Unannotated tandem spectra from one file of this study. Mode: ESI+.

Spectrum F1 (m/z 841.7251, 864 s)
Peak m/z|Int.
133.0061|156
149.9254|152
688.7251|192
841.7189|999

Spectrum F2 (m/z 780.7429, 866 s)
Peak m/z|Int.
55.1593|435
56.8153|424
62.0993|436
88.6832|495
481.4575|979
507.4692|914
535.5048|999

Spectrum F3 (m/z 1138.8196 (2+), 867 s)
Peak m/z|Int.
186.9004|194
229.3171|180
233.2995|214
285.0082|412
299.0598|481
324.5366|225
336.4053|219
355.0695|999
357.0696|261
359.0276|645
365.8768|212
371.1017|369
429.0881|390
793.1680|248
913.0612|275
1111.4366|307
1152.6722|325
1614.3945|303

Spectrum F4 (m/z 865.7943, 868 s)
Peak m/z|Int.
293.3567|359
458.9985|427
505.3747|453
565.5089|999
566.5066|456
591.5248|460
592.5270|586

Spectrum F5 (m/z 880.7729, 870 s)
Peak m/z|Int.
63.9044|65
98.9243|79
110.9390|64
305.9423|70
384.0721|81
384.9926|86
412.3538|86
623.5012|999
767.7524|80

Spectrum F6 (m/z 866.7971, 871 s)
Peak m/z|Int.
97.8834|708
239.2384|772
303.0094|779
734.9865|883
797.3359|999

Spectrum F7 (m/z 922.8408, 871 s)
Peak m/z|Int.
325.7698|430
334.3060|443
455.9224|416
605.5465|999

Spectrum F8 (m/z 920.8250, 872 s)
Peak m/z|Int.
158.1146|485
183.9558|473
217.0446|476
528.3676|490
605.5495|999
917.7324|516

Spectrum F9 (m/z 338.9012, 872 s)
Peak m/z|Int.
73.1390|20
77.5763|23
88.6522|22
116.7128|23
142.9476|999
157.9749|23
188.2541|27
189.5848|29
206.3601|25
304.6542|30

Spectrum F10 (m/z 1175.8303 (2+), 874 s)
Peak m/z|Int.
204.0595|155
285.0076|278
299.0605|414
317.1097|212
355.0695|999
355.1341|216
356.0701|366
357.0684|273
359.0278|440
378.2128|219
399.6585|242
400.6598|261
498.9551|258
1060.2456|301

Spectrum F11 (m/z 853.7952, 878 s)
Peak m/z|Int.
81.0694|46
95.0855|45
109.1004|36
239.2352|43
240.2373|38
247.2440|37
266.2549|45
469.4853|36
551.4991|103
552.5053|331
553.5088|484
554.5121|295
577.5189|92
578.5209|537
579.5235|999
580.5262|866
585.9047|42
732.4181|41

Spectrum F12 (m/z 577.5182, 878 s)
Peak m/z|Int.
96.0265|205
185.2329|275
249.8638|269
577.5150|999

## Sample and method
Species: Homo sapiens
MS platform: Thermo Q Exactive Orbitrap
Genotype: empty vector control
Strain: CWR22res
Extract: butanol-methanol 1:1
Material: prostate cancer cells
Run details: chromatography: Reversed phase; Acquity CSH C18 (100 x 2.1mm, 1.7um); condition: CWR22res_EV
Title: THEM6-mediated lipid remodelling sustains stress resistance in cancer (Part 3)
